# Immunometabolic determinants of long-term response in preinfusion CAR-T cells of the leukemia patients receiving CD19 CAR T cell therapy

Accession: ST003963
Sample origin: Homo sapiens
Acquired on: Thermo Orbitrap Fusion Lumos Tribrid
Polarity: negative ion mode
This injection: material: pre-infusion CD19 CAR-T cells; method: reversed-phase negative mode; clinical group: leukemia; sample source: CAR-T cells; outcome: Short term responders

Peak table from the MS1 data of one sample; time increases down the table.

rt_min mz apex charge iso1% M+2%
6.74 202.0995 2.0e5 - - -
6.74 233.1548 6.4e4 - - -
6.75 211.0976 8.9e4 - - -
6.75 201.6817 6.6e4 - - -
6.76 167.1080 6.7e4 - - -
6.77 208.9840 2.2e5 - - -
6.77 176.9982 2.1e5 - - -
6.77 231.0065 2.0e5 - - -
6.77 305.0235 1.9e5 - - -
6.77 209.0036 1.1e5 - - -
6.77 183.0050 1.0e5 - - -
6.77 202.0439 9.4e4 - - -
6.77 261.0166 7.2e4 - - -
6.77 237.0357 5.1e4 - - -
6.77 294.9843 4.7e4 - - -
6.77 191.9469 4.4e4 - - -
6.79 159.1029 9.5e4 - - -
6.79 236.0965 8.0e4 - - -
6.79 417.2132 5.1e4 - - -
6.81 202.1024 1.1e5 - - -
6.81 202.4755 1.0e5 - - -
6.83 202.1055 8.1e4 - - -
6.84 202.0583 2.7e5 - - -
6.84 202.0962 1.7e5 - - -
6.84 808.3123 9.1e4 - - -
6.84 273.1711 8.2e4 - - -
6.84 201.0721 5.5e4 - - -
6.85 152.9972 2.7e5 - - -
6.85 260.9973 1.6e5 - - -
6.85 201.6853 1.6e5 - - -
6.85 213.0152 1.4e5 - - -
6.85 132.9909 7.7e4 - - -
6.85 216.9930 7.6e4 - - -
6.85 315.0278 7.3e4 - - -
6.85 357.0619 6.9e4 - - -
6.85 237.0160 6.7e4 - - -
6.85 294.0656 4.9e4 - - -
6.88 202.0552 1.3e5 - - -
6.89 224.9794 4.7e4 - - -
6.93 152.0357 2.4e5 1 7 -
6.99 202.0564 1.7e5 - - -
6.99 202.1027 1.3e5 - - -
6.99 201.6825 1.1e5 - - -
7.00 202.4740 1.1e5 - - -
7.03 145.0085 4.5e4 - - -
7.08 223.0002 2.1e5 1 8 -
7.11 229.1447 2.5e5 1 13 -
7.11 174.9992 8.6e4 - - -
7.11 179.0716 4.4e4 - - -
7.12 246.9814 2.9e5 1 6 -
7.16 308.9984 3.1e5 - - -
7.16 202.4717 9.5e4 - - -
7.17 297.1533 2.8e5 1 17 -
7.17 208.0612 2.5e5 - - -
7.18 202.0518 2.4e5 - - -
7.18 202.1025 2.1e5 - - -
7.18 201.6827 1.3e5 - - -
7.18 201.3524 7.5e4 - - -
7.18 202.8091 7.2e4 - - -
7.19 197.0216 8.9e4 - - -
7.19 198.9839 6.1e4 - - -
7.20 218.9887 2.3e5 - - -
7.20 238.9951 1.9e5 - - -
7.22 287.2230 4.5e4 - - -
7.22 166.0513 1.6e5 - - -
7.24 202.4748 2.6e5 - - -
7.24 202.1022 2.1e5 - - -
7.24 202.0484 1.3e5 - - -
7.24 194.9890 1.2e5 - - -
7.24 202.1057 1.0e5 - - -
7.24 130.9928 9.4e4 - - -
7.25 197.0043 1.2e5 - - -
7.26 255.0063 1.5e5 - - -
7.26 202.0549 1.5e5 - - -
7.26 248.9796 1.1e5 - - -
7.31 173.1186 7.4e4 - - -
7.32 202.0963 3.1e5 - - -
7.33 202.4713 5.5e4 - - -
7.35 278.9881 2.9e5 - - -
7.35 180.9901 5.6e4 - - -
7.36 201.6847 2.2e5 - - -
7.36 202.4764 1.4e5 - - -
7.36 227.1291 9.0e4 - - -
7.36 297.0474 7.6e4 - - -
7.38 251.0928 1.3e5 - - -
7.38 207.1020 1.9e5 - - -
7.42 214.9940 2.7e5 - - -
7.42 229.0096 1.9e5 - - -
7.42 269.0223 1.0e5 - - -
7.42 319.0391 7.8e4 - - -
7.42 239.0128 4.6e4 - - -
7.43 283.0014 3.1e5 1 10 -
7.43 272.9974 2.5e5 - - -
7.43 204.9886 1.7e5 - - -
7.43 288.9918 1.6e5 - - -
7.43 353.0243 1.6e5 - - -
7.43 224.9964 1.5e5 - - -
7.43 216.9899 1.4e5 - - -
7.43 162.9991 1.1e5 - - -
7.43 154.9929 1.1e5 - - -
7.43 297.0171 1.0e5 - - -
7.43 265.0105 1.0e5 - - -
7.43 260.9798 9.5e4 - - -
7.43 249.0159 8.8e4 - - -
7.43 285.2075 8.4e4 - - -
7.43 174.9993 5.5e4 - - -
7.44 220.9846 2.2e5 - - -
7.44 337.0298 1.9e5 - - -
7.44 808.3122 1.0e5 - - -
7.44 202.9917 8.6e4 - - -
7.44 136.0519 7.9e4 - - -
7.44 509.0079 5.1e4 - - -
7.45 259.0007 2.0e5 - - -
7.45 148.0520 8.6e4 - - -
7.45 122.0362 8.1e4 - - -
7.45 125.0359 6.7e4 - - -
7.45 187.1343 4.8e4 - - -
7.47 134.0363 8.9e4 - - -
7.48 211.0360 3.0e5 - - -
7.48 257.0036 1.1e5 - - -
7.48 284.9807 8.5e4 - - -
7.50 236.9796 2.1e5 - - -
7.51 126.9053 1.8e5 - - -
7.51 116.0256 6.5e4 - - -
7.51 234.9837 5.5e4 - - -
7.51 252.9746 5.2e4 - - -
7.51 124.0518 4.6e4 - - -
7.52 197.0219 4.8e4 - - -
7.53 342.0081 5.4e4 - - -
7.56 230.9873 1.9e5 - - -
7.56 294.9828 1.5e5 - - -
7.56 209.1548 1.3e5 - - -
7.56 253.1448 1.2e5 - - -
7.56 219.0055 1.1e5 - - -
7.56 111.0202 1.0e5 - - -
7.57 112.9995 2.5e5 - - -
7.57 201.3521 2.3e5 - - -
7.57 808.3132 1.9e5 - - -
7.57 178.2916 7.2e4 - - -
7.57 116.0355 6.5e4 - - -
7.57 157.0514 6.0e4 - - -
7.57 363.0457 6.0e4 - - -
7.57 141.0308 6.0e4 - - -
7.57 126.0311 4.5e4 - - -
7.58 109.0409 1.5e5 - - -
7.58 163.0630 5.4e4 - - -
7.59 316.9870 2.4e5 - - -
7.59 252.9911 2.4e5 - - -
7.59 268.9857 2.2e5 - - -
7.59 231.0056 2.0e5 - - -
7.59 228.9902 1.5e5 - - -
7.59 261.0160 1.4e5 - - -
7.59 277.0103 1.3e5 - - -
7.59 209.0033 1.1e5 - - -
7.59 317.0234 1.0e5 - - -
7.59 351.0456 9.5e4 - - -
7.59 130.0413 6.4e4 - - -
7.59 291.0265 5.1e4 - - -
7.59 365.0609 4.7e4 - - -
7.59 491.0548 4.7e4 - - -
7.59 171.0078 4.5e4 - - -
7.59 519.0489 4.4e4 - - -
7.59 424.9881 4.4e4 - - -
7.60 213.0145 6.2e4 - - -
7.60 199.0000 6.2e4 - - -
7.60 280.9857 2.7e5 - - -
7.60 287.0129 2.7e5 - - -
7.60 236.9962 2.2e5 - - -
7.60 296.9799 1.9e5 - - -
7.60 286.9765 1.4e5 - - -
7.60 178.9937 9.6e4 - - -
7.60 134.8949 5.1e4 - - -
7.60 207.0056 4.9e4 - - -
7.61 251.0962 1.8e5 - - -
7.61 311.0326 4.6e4 - - -
7.64 202.0256 9.5e4 - - -
7.64 521.0267 5.6e4 - - -
7.65 248.9965 2.3e5 - - -
7.65 262.9946 2.3e5 - - -
7.65 267.0067 2.2e5 - - -
7.65 335.0142 2.2e5 - - -
7.65 226.9946 1.9e5 - - -
7.65 342.9838 1.7e5 - - -
7.65 245.0035 1.6e5 - - -
7.65 210.9994 1.2e5 - - -
7.65 251.0122 1.1e5 - - -
7.65 243.0061 1.0e5 - - -
7.65 305.2161 9.8e4 - - -
7.65 383.0519 9.6e4 - - -
7.65 271.0191 7.9e4 - - -
7.65 310.9776 5.7e4 - - -
7.65 322.9777 5.3e4 - - -
7.65 358.0032 5.1e4 - - -
7.65 563.0172 5.0e4 - - -
7.65 113.0246 4.7e4 - - -
7.65 321.0359 4.7e4 - - -
7.65 107.0365 4.5e4 - - -
7.66 323.0139 3.0e5 - - -
7.66 242.9871 2.6e5 - - -
7.66 336.9928 2.6e5 - - -
